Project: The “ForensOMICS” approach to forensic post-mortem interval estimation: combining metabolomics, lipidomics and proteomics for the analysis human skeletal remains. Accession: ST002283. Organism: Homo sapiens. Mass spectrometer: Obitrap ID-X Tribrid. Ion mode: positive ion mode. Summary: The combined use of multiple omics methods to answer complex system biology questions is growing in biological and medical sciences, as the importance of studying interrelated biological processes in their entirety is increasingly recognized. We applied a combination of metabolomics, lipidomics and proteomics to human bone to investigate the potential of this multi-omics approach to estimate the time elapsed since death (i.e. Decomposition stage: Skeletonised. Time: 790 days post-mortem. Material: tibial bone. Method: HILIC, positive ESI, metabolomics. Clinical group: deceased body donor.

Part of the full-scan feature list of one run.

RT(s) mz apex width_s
12 453.7847 7.9e4 6
16 173.4596 9.8e4 5
27 814.5748 1.1e5 7
30 453.7846 9.0e4 2
30 495.8134 8.9e4 3
31 622.4394 9.5e4 5
31 753.4702 8.9e4 10
34 173.4600 1.1e5 2
34 567.0262 9.8e4 19
50 821.5688 8.4e4 3
50 621.7692 8.2e4 42
50 583.0748 8.0e4 5
50 524.3734 7.2e4 3
51 173.4609 2.4e5 3
51 453.7845 7.8e4 3
51 636.4451 7.4e4 5
51 624.9565 6.5e4 3
54 173.4613 1.6e5 2
58 880.1125 6.8e4 19
58 583.4086 7.3e4 3
59 173.4582 9.4e4 2
60 775.9848 7.1e4 8
68 173.4598 1.2e5 2
78 173.4606 1.4e5 5
79 832.6339 9.6e4 27
79 521.3341 8.7e4 13
79 949.7209 7.6e4 10
79 902.1248 7.3e4 3
84 775.4832 9.8e4 13
84 479.3088 7.7e4 3
84 494.3184 7.3e4 2
84 607.7628 7.0e4 6
87 478.9742 1.1e5 8
87 858.6001 7.3e4 4
87 173.4595 2.2e5 2
87 423.2748 8.1e4 6
87 538.3443 6.8e4 3
90 173.4593 3.1e5 3
90 857.5972 1.1e5 11
90 665.9197 1.1e5 28
90 687.9325 1.1e5 7
90 563.7363 8.3e4 23
92 753.9716 8.8e4 6
92 836.5874 6.6e4 14
92 797.9980 6.3e4 11
97 644.4907 2.9e5 4
97 792.6042 2.6e5 6
97 758.2205 2.4e5 6
97 173.4617 2.2e5 3
97 736.5419 1.5e5 7
97 832.2394 1.3e5 5
97 706.4942 1.2e5 5
97 707.4931 1.0e5 6
97 643.4830 9.4e4 4
97 750.5204 8.9e4 6
97 149.2130 8.0e4 4
97 149.3246 7.2e4 4
97 701.4084 6.5e4 5
97 165.8660 6.4e4 5
98 709.3790 9.5e4 4
98 839.6245 7.0e4 3
99 638.5189 1.7e5 4
99 793.6077 1.5e5 7
99 594.4933 1.2e5 9
99 568.7340 1.1e5 3
99 580.4294 8.5e4 8
99 580.4765 7.6e4 4
99 631.4959 7.2e4 3
99 868.6443 6.8e4 3
99 492.4255 6.5e4 3
99 770.6343 1.5e5 5
99 517.3435 1.1e5 4
99 668.5311 1.0e5 3
99 858.6859 1.0e5 3
99 550.4667 8.5e4 5
99 536.4511 8.3e4 4
100 425.2146 1.2e5 2
101 668.5660 3.4e5 5
101 858.6490 3.3e5 4
101 844.6696 2.9e5 4
101 726.5712 2.9e5 5
101 902.6749 2.8e5 5
101 624.5397 2.4e5 5
101 389.3626 2.4e5 3
101 492.3232 2.4e5 6
101 770.5971 2.4e5 5
101 522.4720 2.4e5 4
101 473.3173 2.4e5 4
101 475.2965 2.3e5 6
101 814.6609 1.9e5 4
101 566.4616 1.8e5 4
101 654.5150 1.7e5 5
101 362.2252 1.6e5 2
101 682.5808 1.4e5 4
101 888.6968 1.4e5 6
101 726.6082 1.4e5 5
101 504.8829 1.3e5 4
101 491.4297 1.3e5 4
101 478.4458 1.3e5 4
101 638.9711 1.3e5 2
101 259.1534 1.2e5 2
101 858.0987 1.2e5 6
101 580.5136 1.0e5 6
101 329.1587 9.7e4 4
101 536.4872 9.4e4 5
101 378.3218 9.2e4 2
101 639.5224 9.0e4 3
101 406.3888 8.7e4 2
101 478.4101 8.1e4 6
101 371.3157 7.9e4 6
102 361.2219 3.5e5 3
102 447.4039 3.3e5 5
102 830.6554 3.1e5 4
102 499.3966 3.0e5 5
102 538.5183 2.8e5 4
102 946.7017 2.8e5 5
102 786.5912 2.5e5 5
102 742.5662 2.4e5 4
102 830.6176 2.3e5 5
102 758.5973 2.3e5 5
102 874.6431 2.1e5 6
102 149.0230 2.0e5 6
102 455.3710 2.0e5 4
102 523.3597 2.0e5 5
102 270.2785 1.9e5 4
102 698.5402 1.8e5 5
102 682.5451 1.7e5 7
102 746.4812 1.6e5 4
102 369.1251 1.4e5 3
102 463.3989 1.4e5 5
102 520.5084 1.3e5 4
102 610.4885 1.2e5 6
102 874.6824 1.2e5 4
102 477.4139 1.1e5 3
102 648.6275 1.0e5 2
102 932.7228 9.8e4 5
102 449.3831 9.4e4 3
102 422.3474 8.0e4 4
102 279.1585 7.8e4 8
102 393.3147 7.0e4 3
102 587.4439 2.8e5 8
102 990.7279 2.4e5 5
102 378.3578 2.2e5 5
102 644.5084 1.1e5 5
102 284.2943 7.2e4 4
103 526.3940 3.3e5 9
103 518.4041 3.1e5 5
103 631.4749 1.9e5 2
103 198.1848 1.2e5 5
103 665.4193 9.5e4 8
103 354.2848 7.9e4 3
104 209.1532 2.4e5 5
104 547.5189 2.2e5 5
104 244.1902 1.9e5 4
104 512.3782 1.9e5 5
104 351.1799 1.6e5 4
104 173.1321 1.3e5 4
104 522.4356 1.1e5 9
104 467.2785 1.0e5 3
104 191.1426 9.9e4 5
104 163.1478 8.4e4 4
104 323.2112 8.3e4 4
104 208.1692 8.0e4 3
104 619.4898 7.9e4 2
104 337.2004 3.4e5 5
104 441.3549 3.2e5 4
104 918.6697 2.7e5 5
104 444.3792 2.4e5 5
104 507.2708 2.2e5 6
104 598.4876 2.2e5 5
104 602.4678 2.0e5 4
104 727.5349 1.9e5 4
104 413.3237 1.5e5 4
104 633.4647 1.4e5 7
104 397.3288 1.1e5 4
104 281.2470 9.2e4 7
104 642.5144 9.2e4 5
104 507.3647 7.1e4 4
105 622.4432 3.5e5 3
105 364.3419 3.3e5 5
105 600.4306 3.3e5 9
105 155.0464 3.2e5 5
105 370.2952 3.1e5 5
105 493.3494 3.1e5 5
105 746.5246 2.9e5 7
105 391.3418 2.9e5 4
105 680.9870 2.9e5 4
105 962.6962 2.8e5 5
105 385.2929 2.7e5 3
105 429.3184 2.5e5 4
105 666.9716 2.4e5 4
105 457.3509 2.4e5 5
105 644.4577 2.4e5 8
105 376.3187 2.3e5 6
105 341.2658 2.2e5 2
105 496.3835 2.2e5 6
105 299.2575 2.1e5 5
105 378.3295 1.9e5 5
105 321.2415 1.9e5 6
105 501.3764 1.7e5 4
